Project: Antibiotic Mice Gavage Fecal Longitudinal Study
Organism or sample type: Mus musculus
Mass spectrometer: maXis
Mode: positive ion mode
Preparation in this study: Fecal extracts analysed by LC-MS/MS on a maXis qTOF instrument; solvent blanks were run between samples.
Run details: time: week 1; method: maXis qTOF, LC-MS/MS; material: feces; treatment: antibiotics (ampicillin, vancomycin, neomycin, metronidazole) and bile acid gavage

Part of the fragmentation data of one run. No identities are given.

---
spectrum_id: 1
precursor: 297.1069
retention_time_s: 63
masses: [96.048,119.051,120.082,124.070,132.054,133.042,136.077,143.030,146.061,148.044,149.042,153.041,166.072,167.053]
heights: [45,68,43,43,37,37,96,37,47,63,244,79,1000,152]

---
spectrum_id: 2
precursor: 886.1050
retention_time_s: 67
masses: [127.038,149.031,156.081,169.063,203.076,204.086,265.077,266.079,267.076,321.180,348.101,529.130,531.181,644.023]
heights: [65,59,59,72,66,117,1000,262,119,56,71,62,58,410]

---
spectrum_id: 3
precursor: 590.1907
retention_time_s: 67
masses: [128.049,141.021,154.054,168.060,172.072,187.147,189.140,319.076,344.052,347.097,348.103,349.105,364.059,588.233]
heights: [62,102,57,62,401,56,68,69,64,69,1000,99,57,57]

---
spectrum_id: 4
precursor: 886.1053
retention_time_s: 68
masses: [99.034,149.006,265.081,266.080,267.078,337.086,403.089,488.152,644.013,657.108]
heights: [57,43,1000,127,162,46,45,46,209,47]

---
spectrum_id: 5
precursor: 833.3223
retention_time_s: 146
masses: [126.053,138.055,145.044,163.057,168.065,169.070,186.075,204.088,205.092,274.090,292.100,366.137,367.130,528.185]
heights: [161,305,96,77,409,85,165,1000,175,158,87,478,84,318]

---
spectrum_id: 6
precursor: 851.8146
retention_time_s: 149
masses: [138.057,168.065,197.042,204.086,215.055,229.152,256.080,274.091,275.092,292.100,366.138,367.139,528.194,657.245]
heights: [155,177,97,642,139,251,171,1000,242,790,777,132,142,115]

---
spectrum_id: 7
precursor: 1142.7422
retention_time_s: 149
masses: [186.073,204.089,205.102,256.084,274.092,276.101,292.103,366.140,367.145,454.162,528.186,657.233,658.241,1099.438]
heights: [86,208,87,81,425,74,1000,490,77,94,84,295,97,85]

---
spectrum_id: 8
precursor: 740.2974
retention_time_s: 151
masses: [126.061,138.056,144.068,168.065,186.077,204.085,205.082,322.119,366.089,366.138,367.144,368.145,389.211,528.192]
heights: [116,430,95,333,294,1000,72,64,71,715,177,82,67,72]

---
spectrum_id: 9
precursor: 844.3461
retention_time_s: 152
masses: [126.056,145.048,163.061,164.066,168.066,186.068,204.087,205.087,274.139,295.100,366.138,501.259,528.192,704.346]
heights: [121,135,547,132,161,164,1000,165,123,122,489,136,172,345]

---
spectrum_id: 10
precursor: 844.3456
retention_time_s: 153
masses: [145.050,163.060,168.064,173.093,204.087,295.099,325.109,366.139,454.215,501.258,528.194,532.273,704.346,705.358]
heights: [124,631,96,166,1000,119,129,235,77,101,77,130,368,157]

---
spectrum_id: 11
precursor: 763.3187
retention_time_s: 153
masses: [126.055,138.055,145.049,163.060,173.090,186.077,204.086,205.091,274.140,366.138,431.217,532.266,704.345,705.341]
heights: [111,92,93,378,240,104,1000,104,102,204,107,93,344,157]

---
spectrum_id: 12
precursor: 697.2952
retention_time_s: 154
masses: [138.056,163.059,168.064,173.093,186.080,204.085,307.112,324.139,325.136,368.128,369.137,501.276,528.168,532.269]
heights: [174,214,98,248,168,542,214,1000,169,553,88,142,84,126]

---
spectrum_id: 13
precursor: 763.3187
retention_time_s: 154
masses: [138.055,163.062,168.065,173.091,186.077,204.086,205.088,274.138,324.138,366.136,368.124,532.259,704.346,705.354]
heights: [121,245,145,299,85,1000,100,105,84,205,85,107,272,89]

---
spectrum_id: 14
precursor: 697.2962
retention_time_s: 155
masses: [163.062,168.064,173.093,186.072,204.085,208.056,228.132,298.076,307.112,324.137,325.138,352.103,368.127,431.204]
heights: [216,264,244,158,524,130,129,132,171,1000,219,154,582,178]

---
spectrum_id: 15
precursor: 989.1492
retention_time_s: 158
masses: [174.056,175.091,186.081,191.085,204.087,205.092,307.114,308.119,324.139,325.136,366.141,367.145,368.127,369.127]
heights: [62,75,65,73,108,66,184,90,1000,133,116,63,367,71]

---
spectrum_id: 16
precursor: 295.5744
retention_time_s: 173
masses: [106.064,114.037,118.061,120.010,145.074,146.062,150.077,151.985,160.043,173.073,177.030,200.035,201.065,259.072]
heights: [341,322,93,92,83,104,1000,113,541,86,154,117,277,101]

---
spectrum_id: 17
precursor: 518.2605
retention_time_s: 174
masses: [110.035,146.059,150.056,181.095,195.112,209.092,213.091,213.124,214.122,280.108,281.113,310.177,311.130,311.178]
heights: [130,227,111,760,219,573,125,1000,131,258,125,362,102,158]

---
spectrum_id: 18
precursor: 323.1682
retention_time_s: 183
masses: [106.063,110.073,116.072,133.029,145.029,161.021,177.055,178.058,178.130,193.048,194.057,221.059,278.225,306.150]
heights: [68,88,111,77,252,252,583,233,77,1000,82,68,94,95]

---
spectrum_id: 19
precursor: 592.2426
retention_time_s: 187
masses: [106.066,114.057,160.043,174.053,182.119,188.033,192.049,211.068,213.121,228.123,245.152,312.099,322.123,350.118]
heights: [361,106,150,186,667,110,135,101,87,1000,218,113,71,88]

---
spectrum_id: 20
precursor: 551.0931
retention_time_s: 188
masses: [106.066,160.042,191.080,201.065,238.050,249.068,259.070,267.079,277.062,278.048,295.075,312.100,333.089,334.093]
heights: [1000,491,552,379,167,329,402,281,205,257,280,556,780,162]

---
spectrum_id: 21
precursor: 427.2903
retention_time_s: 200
masses: [86.097,104.107,125.098,132.084,134.096,147.076,166.062,167.080,175.082,184.072,185.068,185.167,215.140,245.143]
heights: [33,163,35,35,29,32,29,29,27,1000,30,40,321,27]

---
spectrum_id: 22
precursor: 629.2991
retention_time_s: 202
masses: [86.099,116.073,147.076,185.067,208.059,213.122,271.137,310.169,470.249,517.325,544.161,548.237,612.239,629.298]
heights: [152,77,74,84,79,1000,69,84,76,74,70,79,93,109]

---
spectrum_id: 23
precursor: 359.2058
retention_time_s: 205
masses: [116.074,120.081,158.090,175.116,187.071,191.118,200.088,201.135,204.104,228.137,230.117,247.146,255.143,352.163]
heights: [115,1000,74,116,77,141,91,86,68,73,118,306,224,69]

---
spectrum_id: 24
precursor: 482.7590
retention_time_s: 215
masses: [163.038,175.118,177.052,187.144,188.146,209.087,215.140,216.140,220.094,226.116,308.196,309.203,322.209,425.217]
heights: [161,109,426,1000,112,103,814,141,218,102,527,153,359,166]

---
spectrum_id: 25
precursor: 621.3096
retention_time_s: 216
masses: [160.041,177.056,187.143,263.137,293.150,295.167,323.157,393.970,415.969,455.991,475.995,477.987,540.005,558.014]
heights: [128,188,116,238,107,137,106,193,169,190,186,420,1000,359]

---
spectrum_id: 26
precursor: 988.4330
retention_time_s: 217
masses: [160.041,263.139,323.160,350.115,359.179,377.195,470.225,555.283,585.291,586.298,621.313,622.318,639.323,640.328]
heights: [123,331,102,98,161,105,104,167,343,151,712,252,1000,342]

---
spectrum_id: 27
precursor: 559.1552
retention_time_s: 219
masses: [109.030,146.058,162.054,163.059,174.055,177.056,190.049,191.053,208.059,221.129,244.089,269.150,297.144,316.081]
heights: [66,52,1000,153,70,50,208,35,171,41,33,40,39,33]

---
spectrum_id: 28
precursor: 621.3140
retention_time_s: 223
masses: [177.051,263.136,291.933,293.146,295.161,393.963,413.973,415.975,455.982,475.987,477.984,540.005,541.008,558.020]
heights: [192,164,80,81,117,134,117,152,97,219,305,1000,119,268]

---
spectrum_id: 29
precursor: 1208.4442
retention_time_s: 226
masses: [116.072,263.139,366.138,438.239,439.246,440.263,470.233,477.269,478.267,585.283,603.203,621.321,639.320,640.328]
heights: [36,45,36,1000,257,50,34,50,44,53,32,40,104,88]

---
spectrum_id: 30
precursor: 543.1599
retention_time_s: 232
masses: [119.048,146.060,147.044,147.061,148.046,162.055,174.054,177.055,190.045,192.065,193.064,208.062,227.112,239.170]
heights: [56,1000,73,70,53,74,395,63,61,158,57,79,68,55]
